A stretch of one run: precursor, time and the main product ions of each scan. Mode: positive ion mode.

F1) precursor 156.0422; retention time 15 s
strong (>30%): 156.0420
medium (5-30%): 130.0629 110.0712 74.0966
weak (<5%): 131.0663 112.0522 98.9188 96.9685 96.9217 75.0998

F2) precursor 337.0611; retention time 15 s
strong (>30%): 337.0609 96.9217 82.9449 80.9479
medium (5-30%): 280.0913 279.0555 247.0662 233.0509 204.0242 203.0766 175.0454 164.9303 164.0291 162.0500 160.0341 146.0186 140.0681 138.0526 135.0028 132.0032 98.9189 90.9765
weak (<5%): 221.0871 221.0183 217.0557 178.0085 176.0656 150.9765

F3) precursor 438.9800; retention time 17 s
strong (>30%): 403.0073
medium (5-30%): 404.0105 381.0243 80.9479
weak (<5%): 207.0141 199.9906 112.8956 96.9217 82.9449 62.9820

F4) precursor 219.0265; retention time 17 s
strong (>30%): 144.1019 82.9449
medium (5-30%): 162.0499 160.0344 145.1055 90.9765 85.0284
weak (<5%): 177.0610 159.0502 80.9479

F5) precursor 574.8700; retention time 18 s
strong (>30%): 418.9809 403.0073 114.8945 112.8956 98.9199 96.9217 80.9479
medium (5-30%): 478.9384 460.9670 420.9811 419.9915 396.9893 396.9479 381.0314 359.0426 353.0404 337.0663 315.0844 234.9828 207.0176 191.0405 180.9062 164.9308 164.0310 162.0500 150.9766 135.0044 82.9454

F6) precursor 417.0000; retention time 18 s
strong (>30%): 381.0252
medium (5-30%): 382.0284 359.0430 337.0351 323.0192 255.0321 199.9906
weak (<5%): 353.0309 269.0475 62.9820

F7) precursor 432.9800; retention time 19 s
strong (>30%): 396.9984
medium (5-30%): 398.9981 398.0017 359.0430 337.0609 135.0029 80.9479

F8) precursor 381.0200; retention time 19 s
strong (>30%): 381.0253 203.0526 199.9907
medium (5-30%): 337.0349 323.0194 255.0323 207.0141 191.0402 164.9299 162.0498 150.9766 135.0029 82.9449 80.9479 62.9820
weak (<5%): 353.0298 269.0470 234.9807 212.9990 171.9955 132.0031 96.9216

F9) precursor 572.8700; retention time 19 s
strong (>30%): 381.0251
medium (5-30%): 478.9475 476.9398 418.9810 403.0068 396.9926 382.0276 359.0437 353.0380 338.0680 337.0652 315.0787 280.0916 221.0215 199.9908 150.9786 135.0044 114.8945 112.8957 104.1079 98.9197 96.9218
weak (<5%): 404.0154 380.9799 323.0252 255.0354 164.9316 80.9486

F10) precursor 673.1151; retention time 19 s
strong (>30%): 381.0252 337.0611 315.0787
medium (5-30%): 338.0642 316.0821 204.0242 199.9908
weak (<5%): 673.1161 382.0290 359.0421 279.0556 247.0661 203.0765

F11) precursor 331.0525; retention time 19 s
strong (>30%): 331.0526
medium (5-30%): 305.0646 287.0539 269.0436 243.0649 225.0544
weak (<5%): 288.0575 287.0245 261.0790 244.0705 231.0672 226.0594 217.0890 213.0557 211.0721 203.0553 201.0579 199.0754 197.0609 181.0645 172.0303 170.9449 164.9307 164.0248 142.0192 125.1076 82.9454 56.9652

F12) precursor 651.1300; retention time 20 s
strong (>30%): 359.0432 315.0788
medium (5-30%): 360.0465 316.0821 269.0477

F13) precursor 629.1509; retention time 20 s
strong (>30%): 337.0609
medium (5-30%): 338.0641 315.0786 204.0241
weak (<5%): 279.0553

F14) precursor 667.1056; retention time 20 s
strong (>30%): 375.0150 315.0787
medium (5-30%): 376.0185 331.0529 316.0819
weak (<5%): 377.0166 353.0348

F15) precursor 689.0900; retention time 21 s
strong (>30%): 396.9980 353.0352 315.0788
medium (5-30%): 355.0338 354.0385 337.0603 331.0566 316.0821
weak (<5%): 315.0438 257.0775 182.0442

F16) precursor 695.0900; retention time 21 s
strong (>30%): 403.0071 359.0434 337.0609 315.0796
medium (5-30%): 360.0521 353.0373 338.0680 287.0618 269.0473 204.0246 176.0681
weak (<5%): 396.9967 316.1418 316.0868 203.0787 199.9931 138.0543 134.0200

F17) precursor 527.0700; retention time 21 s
strong (>30%): 359.0434 337.0612
medium (5-30%): 396.9919 381.0259 360.0474 353.0291 315.0837 302.0235 287.0626 269.0476 235.0955 204.0271 199.9935 176.0658
weak (<5%): 346.0131 279.0575 136.0768

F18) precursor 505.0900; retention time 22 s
strong (>30%): 375.0086 337.0609
medium (5-30%): 359.0433 338.1229 338.0648 331.0470 287.0596 279.0610 269.0519 204.0247 203.0794 176.0657 132.0051
weak (<5%): 376.0184 374.9645 248.0870

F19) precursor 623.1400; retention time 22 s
strong (>30%): 331.0441 287.0540
medium (5-30%): 332.0479 305.0646 269.0439 261.0747 243.0648 225.0541
weak (<5%): 349.0559 315.0830 288.0615 199.0780

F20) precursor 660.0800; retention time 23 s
strong (>30%): 315.0787
medium (5-30%): 369.0013 316.0831
weak (<5%): 315.0427 315.0269 276.1473 182.0447

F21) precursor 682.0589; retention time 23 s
strong (>30%): 315.0788
medium (5-30%): 390.9854 316.0820

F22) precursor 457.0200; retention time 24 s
strong (>30%): 359.0432 337.0611
medium (5-30%): 360.0516 353.0323 338.0707 287.0617 269.0486 176.0677 164.9324
weak (<5%): 389.9777 345.9867 291.9787 279.0609 221.1757 204.0269 199.9928 166.0869 164.9206 138.0543

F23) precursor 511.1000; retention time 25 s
strong (>30%): 346.0086 331.0441 302.0190 287.0542 166.0862 120.0809 112.0996
medium (5-30%): 381.0291 349.0597 337.0668 332.0539 305.0686 303.0240 269.0457 243.0684 231.7673 225.0570 210.0530 174.0099
weak (<5%): 471.3793 402.7786 369.7048 288.9213 258.0337 162.0099 96.9225

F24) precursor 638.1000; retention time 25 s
strong (>30%): 293.0972 160.0603 132.0656
medium (5-30%): 294.1045 161.0661
weak (<5%): 247.0949 210.0515

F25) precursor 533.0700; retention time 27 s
strong (>30%): 369.1124 324.0005 264.9874 222.0471
medium (5-30%): 369.0057 367.9911 325.0023 281.9933 280.0153 251.9840 240.0542 239.0124 210.0497 178.0563
weak (<5%): 353.0316 265.9904 238.0029 236.9717 222.9567 197.0001 196.9778 158.9599

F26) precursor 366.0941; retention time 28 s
strong (>30%): 366.0943 324.0006 264.9875 239.0085 230.0811 188.0701
medium (5-30%): 332.1167 283.0018 281.9937 280.0154 251.9835 247.1072 238.0037 236.9722 229.0973 222.9572 221.0011 207.9929 203.0526 202.0892 196.9774 184.0782 170.0625 166.0880 158.9611 156.0827 144.0807 120.0820

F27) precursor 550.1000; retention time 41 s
strong (>30%): 205.0971 188.0706
medium (5-30%): 346.0168 302.0189 189.0742 146.0600 112.1006
weak (<5%): 347.0224 249.0635 206.1035 144.0827

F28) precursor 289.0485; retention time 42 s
strong (>30%): 279.0641 261.0540
medium (5-30%): 280.0733 262.0580 243.0471 235.0749 217.0647 215.0492 192.0331 84.9605 56.9652
weak (<5%): 261.0280 206.0517 174.0247

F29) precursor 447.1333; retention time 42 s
strong (>30%): 279.0645 261.0541
medium (5-30%): 262.0608 235.0775 217.0646 188.0731
weak (<5%): 402.1193 316.0632 243.0484 192.0351

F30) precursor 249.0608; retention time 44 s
strong (>30%): 249.0605
medium (5-30%): 230.1423 226.9542 208.9434 203.9387 188.0731
weak (<5%): 224.1199 185.9285 146.0614 137.0606 117.9883 116.0716 83.0497 64.9318

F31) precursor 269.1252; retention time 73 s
strong (>30%): 210.0524 182.0576
medium (5-30%): 211.0577 161.0499 158.0119 141.9972 140.0020 116.9982 116.9729 56.9655
weak (<5%): 183.0632 139.9904 132.0460 116.9858 95.0857 83.0864

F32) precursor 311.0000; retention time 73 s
strong (>30%): 287.9839 224.0224
medium (5-30%): 306.0000 288.9308 242.0372 206.0143 198.0457 196.0301 180.0344 175.0361 154.0536 133.0870

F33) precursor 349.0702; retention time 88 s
strong (>30%): 277.0859 259.0749 206.0518
medium (5-30%): 315.1898 278.0925 260.0825 219.0706 218.0521 203.0847 153.9010 134.0133 116.0027 97.9922 90.9771 84.0096
weak (<5%): 50.9040

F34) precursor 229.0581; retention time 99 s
strong (>30%): 229.0582 211.1259 181.0972
medium (5-30%): 212.1298 193.0993 182.1019 181.9519 163.9423 146.9627 128.9513 84.9602 70.0659
weak (<5%): 55.9352

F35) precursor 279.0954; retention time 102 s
strong (>30%): 279.0930 243.0761 215.0815
medium (5-30%): 262.0934 261.0865 244.0791 243.0538 216.0878 214.9260 213.9256 204.0438 156.0135 149.0254 124.0885 108.0454 85.0293
weak (<5%): 187.0886 162.0564

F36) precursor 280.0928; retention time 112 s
strong (>30%): 204.0436 156.0112 124.0869
medium (5-30%): 280.0928 213.1132 206.0386 205.0467 158.0065 157.0148 125.0906 108.0442 92.0493
weak (<5%): 122.0712 109.0477

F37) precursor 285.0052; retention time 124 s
strong (>30%): 267.9784 225.9683
medium (5-30%): 268.9819 238.9995 226.9717 224.9744 143.0730 117.0572
weak (<5%): 267.9390 266.9883 225.9478 211.9918 158.0856

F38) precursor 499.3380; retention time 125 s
strong (>30%): 499.3377 198.1488 102.0912
medium (5-30%): 199.1554 100.0767
weak (<5%): 496.1635

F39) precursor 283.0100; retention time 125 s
strong (>30%): 267.9783 265.9803 225.9682 223.9702
medium (5-30%): 266.9841 265.9537 224.9737 223.9494 158.0837 143.0730 117.0572
weak (<5%): 267.9507 239.0026 237.0054 225.9474 187.0654 169.0536 145.0538

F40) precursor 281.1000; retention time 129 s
strong (>30%): 222.0313 180.0209 60.0811
medium (5-30%): 224.0282 223.0346 182.0178 181.0243

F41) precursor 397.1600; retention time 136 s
strong (>30%): 397.1598
weak (<5%): 361.1901 201.0693 169.0057 147.0677 91.9245

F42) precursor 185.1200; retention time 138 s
strong (>30%): 163.9401 84.9597
medium (5-30%): 181.9507 175.0315 163.0022 162.0072 153.9561 146.9612 143.9968 136.9536 135.9472 135.0076 128.9508 123.9454 120.9808 119.9753 117.9797 116.9969 116.9721 105.9346 102.9701 90.9477 88.0215 85.0283 55.9348
weak (<5%): 126.0551 114.0560 101.0606

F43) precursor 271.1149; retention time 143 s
strong (>30%): 271.1144
weak (<5%): 85.0289

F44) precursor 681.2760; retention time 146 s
strong (>30%): 429.1664 285.1228 267.1126 152.0706
medium (5-30%): 430.1763 411.1595 383.1611 348.1246 301.1558 299.1408 286.1315 284.1300 268.1186 264.0738 225.1035 224.1107 153.0759 110.0720 108.0037 102.0556
weak (<5%): 434.4007 101.0232 84.0025 70.9402

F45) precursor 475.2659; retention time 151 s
strong (>30%): 102.0913
medium (5-30%): 475.2660 299.1434 123.1178
weak (<5%): 450.3146

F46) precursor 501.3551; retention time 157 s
strong (>30%): 501.3546 102.0913
medium (5-30%): 123.1180 103.0957 84.0809
weak (<5%): 124.1134

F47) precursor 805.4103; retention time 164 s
strong (>30%): 184.0733 159.0935 86.0964
medium (5-30%): 316.1338 228.0994 216.1052 201.1245 159.0791 130.0663
weak (<5%): 706.5417 594.6071 522.2662 507.9986 414.4160 252.7993 237.1316 173.1297 170.0627 160.0966 125.0004 102.0557

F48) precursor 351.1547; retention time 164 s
strong (>30%): 207.1127 206.1040 205.0972 190.0862 163.0888
medium (5-30%): 333.1494 315.1351 191.0847 188.0731 187.0893 164.0962 162.0923 162.0798 148.0776
weak (<5%): 294.2509 233.1304 230.1418 216.1052 188.0585 184.0756 180.8827 174.0934 160.0766 145.0509 136.0773 123.1179 99.0448 81.0703

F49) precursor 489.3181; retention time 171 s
strong (>30%): 489.3150 102.0913
medium (5-30%): 123.1182
weak (<5%): 315.2342 297.2251 243.8961 184.1720 128.1078 103.0956 84.0811 81.0704

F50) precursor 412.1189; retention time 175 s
strong (>30%): 389.1085 357.0762 339.0717 331.1006
medium (5-30%): 371.0952 358.0811 345.0884 337.2082 313.0902 221.9575 122.0849 86.0969 81.0601

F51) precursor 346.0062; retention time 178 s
strong (>30%): 302.0183 112.0995
medium (5-30%): 230.0013 217.0300 174.0105 172.0307 162.0106 132.9468 70.0658
weak (<5%): 303.0255 261.0180 243.0079 212.0269 202.1105 186.0466 183.9943 171.9951 157.0071 143.0958 130.9681 123.1179 116.9518 113.1037 99.0919 90.9482 81.0709

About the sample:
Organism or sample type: Homo sapiens
Acquired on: Q Exactive
Preparation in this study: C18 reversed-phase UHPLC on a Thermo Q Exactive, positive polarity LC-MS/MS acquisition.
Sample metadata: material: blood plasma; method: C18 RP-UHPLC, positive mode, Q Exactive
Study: ONR HumanStudy
Accession: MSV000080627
